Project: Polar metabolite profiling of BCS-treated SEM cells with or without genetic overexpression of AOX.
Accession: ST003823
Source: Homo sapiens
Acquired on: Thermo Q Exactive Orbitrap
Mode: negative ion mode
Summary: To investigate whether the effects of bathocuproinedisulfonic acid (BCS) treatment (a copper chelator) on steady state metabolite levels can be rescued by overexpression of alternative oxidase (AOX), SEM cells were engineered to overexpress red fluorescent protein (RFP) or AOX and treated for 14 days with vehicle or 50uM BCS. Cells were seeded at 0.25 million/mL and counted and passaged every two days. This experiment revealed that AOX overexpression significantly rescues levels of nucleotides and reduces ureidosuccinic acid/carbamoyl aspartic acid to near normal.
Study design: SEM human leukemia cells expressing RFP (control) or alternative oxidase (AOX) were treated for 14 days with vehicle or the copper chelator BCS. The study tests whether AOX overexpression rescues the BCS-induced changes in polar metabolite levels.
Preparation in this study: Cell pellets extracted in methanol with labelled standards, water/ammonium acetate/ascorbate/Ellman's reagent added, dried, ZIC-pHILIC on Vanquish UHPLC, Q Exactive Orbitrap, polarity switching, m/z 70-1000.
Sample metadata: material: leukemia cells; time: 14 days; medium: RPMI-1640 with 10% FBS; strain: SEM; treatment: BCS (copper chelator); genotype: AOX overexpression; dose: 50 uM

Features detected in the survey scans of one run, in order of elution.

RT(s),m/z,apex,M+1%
451,260.992,1.9e5,-
451,228.012,1.9e5,-
451,239.059,1.9e5,-
451,586.992,1.8e5,23
451,275.979,1.3e5,-
451,323.043,9.7e4,-
451,584.976,9.3e4,-
451,625.951,9.0e4,-
451,469.083,8.7e4,-
451,130.087,8.6e4,-
451,321.985,7.6e4,-
451,185.969,6.4e4,-
452,476.085,1.6e5,-
452,453.088,1.3e5,-
452,149.045,1.2e5,-
452,487.093,1.2e5,-
452,112.012,9.6e4,-
452,169.087,9.0e4,-
452,292.067,6.5e4,-
452,177.092,6.4e4,-
452,125.007,6.3e4,-
452,100.985,6.3e4,-
453,347.026,2.6e5,17
453,291.008,1.4e5,-
453,549.986,9.1e4,27
454,206.030,1.2e6,-
454,229.986,1.9e5,-
454,189.090,1.7e5,-
454,264.160,1.4e5,-
454,356.998,1.2e5,-
454,229.959,6.9e4,-
455,254.015,1.2e5,-
455,149.009,7.2e4,-
455,200.986,6.6e4,-
456,425.057,1.4e5,-
456,405.048,1.4e5,-
456,424.054,1.4e5,-
457,127.004,2.6e5,-
457,170.993,1.3e5,-
457,207.034,7.4e4,-
457,303.044,6.9e4,-
458,166.054,3.5e5,-
458,330.047,2.3e5,-
458,423.068,9.2e4,-
458,172.958,7.9e4,-
458,409.063,6.2e4,-
460,784.154,2.0e5,-
460,223.028,1.7e5,-
460,390.982,1.3e5,-
460,204.088,8.5e4,-
460,398.057,8.3e4,-
460,134.046,7.0e4,-
461,210.034,1.3e5,-
461,198.986,1.1e5,-
461,399.041,8.0e4,-
463,112.988,6.4e5,-
463,408.046,2.4e5,-
463,193.072,1.8e5,-
463,143.071,1.4e5,-
463,88.988,1.3e5,-
463,419.068,1.2e5,-
463,197.995,1.2e5,-
463,135.971,1.1e5,-
463,185.082,1.0e5,-
463,161.045,9.6e4,-
463,92.022,9.3e4,-
463,187.061,7.2e4,-
463,132.030,6.5e4,-
463,127.040,6.4e4,-
463,379.015,6.1e4,-
464,158.127,1.1e5,-
464,213.186,9.3e4,-
464,166.040,7.0e4,-
464,261.149,6.5e4,-
465,220.179,3.1e5,-
465,323.062,2.4e5,-
466,111.009,1.4e6,-
466,87.009,1.2e6,-
466,162.041,2.0e5,-
466,166.044,7.6e4,-
466,313.004,7.4e4,-
466,319.987,7.1e4,-
466,189.052,6.3e4,-
467,260.992,2.7e5,-
467,586.993,1.9e5,23
467,229.987,1.7e5,-
467,350.977,1.6e5,-
467,274.000,1.6e5,-
467,276.987,1.3e5,-
467,625.951,1.3e5,-
467,416.946,9.7e4,-
467,321.985,9.4e4,-
467,584.976,9.1e4,-
467,273.976,7.2e4,-
467,408.060,4.0e5,-
467,381.031,3.1e5,-
467,427.053,2.4e5,15
467,365.036,2.1e5,-
467,426.070,2.0e5,-
467,93.034,2.0e5,-
